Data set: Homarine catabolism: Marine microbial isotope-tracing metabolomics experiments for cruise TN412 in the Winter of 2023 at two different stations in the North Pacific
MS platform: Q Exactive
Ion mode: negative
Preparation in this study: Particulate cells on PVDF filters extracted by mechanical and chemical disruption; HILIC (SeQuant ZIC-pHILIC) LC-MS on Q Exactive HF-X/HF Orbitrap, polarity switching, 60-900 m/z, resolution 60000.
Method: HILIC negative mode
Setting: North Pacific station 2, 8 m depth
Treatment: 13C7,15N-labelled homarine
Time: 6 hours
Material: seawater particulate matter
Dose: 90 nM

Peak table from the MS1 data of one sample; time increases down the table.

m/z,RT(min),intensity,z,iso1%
718.762,3.44,5.0e4,-,-
61.001,3.51,1.7e5,-,-
199.073,3.54,4.9e4,-,-
160.062,3.56,1.2e5,-,-
115.050,3.56,5.9e4,-,-
73.016,3.56,5.0e4,-,-
97.003,3.56,4.4e4,-,-
164.057,3.56,4.2e4,-,-
115.039,3.56,4.2e4,-,-
88.039,3.56,4.1e4,-,-
129.055,3.57,5.5e4,-,-
149.082,3.57,5.2e4,-,-
114.935,3.59,8.3e4,-,-
196.910,3.59,7.1e4,-,-
85.040,3.59,6.7e4,-,-
96.044,3.59,4.4e4,-,-
122.035,3.61,4.6e5,-,-
98.024,3.61,2.0e5,-,-
133.040,3.61,1.7e5,-,-
74.993,3.61,1.5e5,-,-
202.073,3.61,1.5e5,-,-
151.062,3.61,1.2e5,-,-
140.046,3.61,1.1e5,-,-
188.057,3.61,1.1e5,-,-
180.957,3.61,9.3e4,-,-
140.965,3.61,9.0e4,-,-
150.030,3.61,8.7e4,-,-
179.057,3.61,8.0e4,-,-
176.057,3.61,7.7e4,-,-
169.051,3.61,7.6e4,-,-
112.050,3.61,7.4e4,-,-
94.003,3.61,7.3e4,-,-
112.998,3.61,7.1e4,-,-
110.071,3.61,7.0e4,-,-
229.084,3.61,6.9e4,-,-
137.046,3.61,6.7e4,-,-
191.057,3.61,6.4e4,-,-
93.019,3.61,6.2e4,-,-
76.003,3.61,6.2e4,-,-
178.061,3.61,6.1e4,-,-
193.073,3.61,4.8e4,-,-
218.105,3.61,4.6e4,-,-
71.013,3.61,4.6e4,-,-
123.030,3.61,4.3e4,-,-
126.030,3.61,4.3e4,-,-
95.024,3.62,3.3e5,-,-
138.066,3.62,2.3e5,-,-
161.046,3.62,1.3e5,-,-
211.912,3.62,1.0e5,-,-
123.067,3.62,9.5e4,-,-
89.023,3.62,6.3e4,-,-
147.067,3.64,4.1e5,-,-
177.077,3.64,2.6e5,-,-
189.078,3.64,2.0e5,-,-
172.062,3.64,1.9e5,-,-
214.080,3.64,1.6e5,-,-
146.035,3.64,1.4e5,-,-
135.055,3.64,1.4e5,-,-
162.078,3.64,1.4e5,-,-
185.083,3.64,1.2e5,-,-
184.062,3.64,1.2e5,-,-
94.040,3.64,1.1e5,-,-
133.059,3.64,9.3e4,-,-
196.062,3.64,8.4e4,-,-
142.040,3.64,7.9e4,-,-
228.089,3.64,7.5e4,-,-
201.089,3.64,7.1e4,-,-
155.035,3.64,6.9e4,-,-
243.100,3.64,6.0e4,-,-
147.055,3.64,5.3e4,-,-
151.050,3.64,5.2e4,-,-
200.057,3.64,5.0e4,-,-
87.019,3.64,4.1e4,-,-
61.002,3.68,1.4e5,-,-
184.007,3.68,5.4e4,-,-
176.093,3.68,4.6e4,-,-
133.991,3.70,7.0e4,-,-
148.112,3.70,4.6e4,-,-
95.975,3.70,4.3e4,-,-
546.825,3.71,5.3e4,-,-
211.278,3.71,4.1e4,-,-
76.987,3.73,1.9e5,-,-
210.059,3.74,1.6e5,-,-
123.999,3.74,4.3e4,-,-
116.933,3.80,4.4e4,-,-
268.925,3.83,5.7e4,-,-
212.017,3.85,4.9e4,-,-
122.035,3.87,3.8e5,-,-
148.062,3.87,1.3e5,-,-
107.037,3.87,1.1e5,-,-
137.046,3.87,8.2e4,-,-
147.030,3.87,8.1e4,-,-
169.051,3.87,7.0e4,-,-
191.057,3.87,6.4e4,-,-
136.990,3.87,5.9e4,-,-
85.040,3.87,5.5e4,-,-
119.035,3.87,5.4e4,-,-
242.105,3.87,5.4e4,-,-
193.073,3.87,5.2e4,-,-
150.030,3.87,5.0e4,-,-
110.024,3.87,4.9e4,-,-
178.062,3.87,4.8e4,-,-
146.046,3.87,4.5e4,-,-
71.013,3.87,4.2e4,-,-
718.762,3.88,6.1e4,-,-
206.950,3.88,4.5e4,-,-
141.000,3.90,1.1e5,-,-
61.036,3.91,6.4e4,-,-
473.283,3.91,5.8e4,-,-
377.983,3.91,4.2e4,-,-
61.115,3.93,1.8e5,-,-
238.127,3.93,5.7e4,-,-
239.140,3.94,6.2e4,-,-
228.089,3.94,6.1e4,-,-
179.057,3.94,5.3e4,-,-
155.035,3.94,4.8e4,-,-
95.979,4.00,1.4e5,-,-
146.965,4.02,1.2e5,-,-
211.912,4.02,5.3e4,-,-
206.950,4.02,4.7e4,-,-
250.036,4.02,4.2e4,-,-
283.264,4.03,4.2e5,-,-
93.045,4.03,1.3e5,-,-
293.176,4.03,5.9e4,-,-
95.024,4.05,4.0e5,-,-
97.040,4.05,3.1e5,-,-
67.029,4.05,3.1e5,-,-
76.987,4.05,2.6e5,-,-
69.008,4.05,2.3e5,-,-
137.035,4.05,1.8e5,-,-
125.035,4.05,1.7e5,-,-
104.024,4.05,1.4e5,-,-
152.046,4.05,1.2e5,-,-
110.043,4.05,1.1e5,-,-
119.035,4.05,7.1e4,-,-
112.039,4.05,7.0e4,-,-
134.046,4.05,6.9e4,-,-
201.089,4.05,6.7e4,-,-
176.093,4.05,6.1e4,-,-
151.050,4.05,5.7e4,-,-
211.073,4.05,5.6e4,-,-
93.017,4.05,4.9e4,-,-
87.019,4.05,4.8e4,-,-
211.278,4.05,4.5e4,-,-
87.008,4.05,4.5e4,-,-
187.098,4.05,4.2e4,-,-
214.080,4.06,1.7e5,-,-
249.977,4.08,3.8e5,-,-
61.017,4.08,2.2e5,-,-
61.027,4.08,8.3e4,-,-
114.935,4.10,7.9e4,-,-
212.876,4.10,4.9e4,-,-
146.024,4.10,4.8e4,-,-
199.170,4.14,4.9e4,-,-
546.825,4.14,4.4e4,-,-
122.035,4.16,4.6e5,-,-
159.067,4.16,4.5e5,1,10
138.066,4.16,3.3e5,-,-
90.009,4.16,3.3e5,-,-
175.062,4.16,2.9e5,-,-
108.019,4.16,2.6e5,-,-
149.046,4.16,2.5e5,-,-
172.062,4.16,2.4e5,-,-
161.082,4.16,2.3e5,-,-
198.078,4.16,2.2e5,-,-
111.019,4.16,2.2e5,-,-
174.078,4.16,2.0e5,-,-
135.055,4.16,1.9e5,-,-
89.013,4.16,1.9e5,-,-
165.077,4.16,1.8e5,-,-
200.094,4.16,1.8e5,-,-
161.046,4.16,1.7e5,-,-
104.024,4.16,1.7e5,-,-
160.062,4.16,1.6e5,-,-
216.089,4.16,1.5e5,-,-
84.019,4.16,1.5e5,-,-
183.067,4.16,1.4e5,-,-
98.035,4.16,1.3e5,-,-
185.083,4.16,1.3e5,-,-
107.037,4.16,1.3e5,-,-
190.073,4.16,1.3e5,-,-
202.073,4.16,1.3e5,-,-
184.062,4.16,1.2e5,-,-
191.093,4.16,1.2e5,-,-
119.024,4.16,1.2e5,-,-
213.089,4.16,9.6e4,-,-
94.003,4.16,8.2e4,-,-
112.050,4.16,8.1e4,-,-
115.029,4.16,7.5e4,-,-
146.046,4.16,7.5e4,-,-
99.055,4.16,7.1e4,-,-
137.071,4.16,7.1e4,-,-
188.057,4.16,7.1e4,-,-
218.105,4.16,6.4e4,-,-
123.019,4.16,6.0e4,-,-
193.073,4.16,5.9e4,-,-
139.062,4.16,5.9e4,-,-
172.070,4.16,5.8e4,-,-
178.073,4.16,5.7e4,-,-
151.050,4.16,5.5e4,-,-
